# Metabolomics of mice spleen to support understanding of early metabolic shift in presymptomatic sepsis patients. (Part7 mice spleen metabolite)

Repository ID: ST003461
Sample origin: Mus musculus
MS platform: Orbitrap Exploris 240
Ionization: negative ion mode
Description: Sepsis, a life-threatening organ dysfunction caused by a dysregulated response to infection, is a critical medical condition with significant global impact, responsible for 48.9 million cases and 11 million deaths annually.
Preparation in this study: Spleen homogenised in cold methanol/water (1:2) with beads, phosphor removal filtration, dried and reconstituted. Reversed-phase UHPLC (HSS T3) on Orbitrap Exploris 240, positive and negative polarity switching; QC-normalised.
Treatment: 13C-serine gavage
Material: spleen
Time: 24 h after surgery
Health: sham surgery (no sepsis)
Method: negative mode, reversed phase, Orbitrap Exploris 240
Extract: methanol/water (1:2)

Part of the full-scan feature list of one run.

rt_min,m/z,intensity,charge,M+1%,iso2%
6.20,337.034,6.5e4,-,-,-
6.20,401.095,6.5e4,-,-,-
6.20,392.989,6.4e4,-,-,-
6.20,328.116,6.1e4,-,-,-
6.20,357.012,5.5e4,-,-,-
6.20,371.084,5.4e4,-,-,-
6.20,410.042,5.3e4,-,-,-
6.20,291.116,5.3e4,-,-,-
6.21,538.289,2.7e5,-,-,-
6.21,386.155,2.6e5,-,-,-
6.21,316.152,2.2e5,1,14,-
6.21,129.056,2.2e5,-,-,-
6.21,392.183,2.1e5,1,22,-
6.21,259.130,1.9e5,-,-,-
6.21,416.165,1.5e5,1,16,-
6.21,514.214,1.4e5,-,-,-
6.21,436.197,1.3e5,-,-,-
6.21,747.369,9.5e4,1,43,-
6.21,463.217,7.0e4,-,-,-
6.21,400.220,6.9e4,-,-,-
6.21,308.138,5.3e4,-,-,-
6.21,464.229,5.2e4,-,-,-
6.21,470.310,5.2e4,-,-,-
6.21,340.146,5.1e4,-,-,-
6.22,656.299,4.4e5,2,79,-
6.22,380.146,1.2e5,-,-,-
6.22,302.172,1.1e5,-,-,-
6.22,330.167,9.1e4,-,-,-
6.23,790.390,3.9e5,1,48,-
6.23,501.218,1.9e5,-,-,-
6.23,423.202,1.5e5,-,-,-
6.23,137.899,1.2e5,-,-,-
6.23,229.874,1.2e5,-,-,-
6.23,331.141,1.2e5,-,-,-
6.23,402.150,9.5e4,-,-,-
6.23,450.221,7.4e4,-,-,-
6.23,219.846,5.2e4,-,-,-
6.23,387.225,5.2e4,-,-,-
6.23,373.209,5.0e4,-,-,-
6.24,261.128,4.2e5,1,12,-
6.24,322.141,1.5e5,-,-,-
6.24,498.341,9.1e4,-,-,-
6.24,322.118,8.6e4,-,-,-
6.24,400.134,8.3e4,-,-,-
6.24,288.157,8.2e4,-,-,-
6.24,376.209,5.6e4,-,-,-
6.24,396.021,5.6e4,-,-,-
6.24,553.300,5.1e4,-,-,-
6.24,382.175,5.0e4,-,-,-
6.26,366.180,2.3e5,1,17,31
6.26,444.196,2.3e5,1,23,-
6.26,341.183,1.4e5,-,-,-
6.26,389.183,1.0e5,-,-,-
6.26,312.193,8.7e4,-,-,-
6.26,275.104,7.8e4,-,-,-
6.26,315.096,7.8e4,-,-,-
6.26,392.031,7.5e4,-,-,-
6.26,347.033,6.1e4,-,-,-
6.26,513.341,5.7e4,-,-,-
6.26,460.192,5.6e4,-,-,-
6.26,973.026,5.3e4,2,90,-
6.26,407.107,5.1e4,-,-,-
6.27,538.300,3.9e5,1,26,-
6.27,458.299,1.9e5,-,-,-
6.27,814.350,1.9e5,1,41,-
6.27,805.926,1.8e5,2,86,-
6.27,755.401,6.0e4,-,-,-
6.28,164.072,2.0e5,-,-,-
6.28,301.081,1.6e5,-,-,-
6.28,379.024,1.4e5,-,-,-
6.28,525.268,9.4e4,-,-,-
6.28,463.220,7.2e4,-,-,-
6.28,644.305,5.3e4,-,-,-
6.28,158.082,5.0e4,-,-,-
6.29,344.219,2.9e5,-,-,-
6.29,273.146,2.5e5,1,12,-
6.29,358.198,1.6e5,-,-,-
6.29,605.295,1.1e5,-,-,-
6.29,332.165,6.0e4,-,-,-
6.30,414.186,9.0e4,-,-,-
6.31,530.356,3.5e5,-,-,-
6.31,356.018,3.1e5,-,-,-
6.31,300.193,2.7e5,1,15,-
6.31,370.084,2.4e5,1,27,97
6.31,346.198,1.7e5,-,-,-
6.31,689.399,1.3e5,-,-,-
6.31,428.288,1.2e5,-,-,-
6.31,336.170,1.1e5,-,-,-
6.31,387.055,1.0e5,-,-,-
6.31,403.220,8.4e4,-,-,-
6.31,363.135,6.2e4,-,-,-
6.31,432.037,5.8e4,-,-,-
6.32,230.153,3.6e5,-,-,-
6.32,481.301,3.3e5,-,-,-
6.32,512.231,3.1e5,-,-,-
6.32,328.073,3.0e5,-,-,-
6.32,185.166,2.5e5,-,-,-
6.32,355.028,2.4e5,1,16,85
6.32,556.241,2.3e5,-,-,-
6.32,475.011,2.3e5,1,20,-
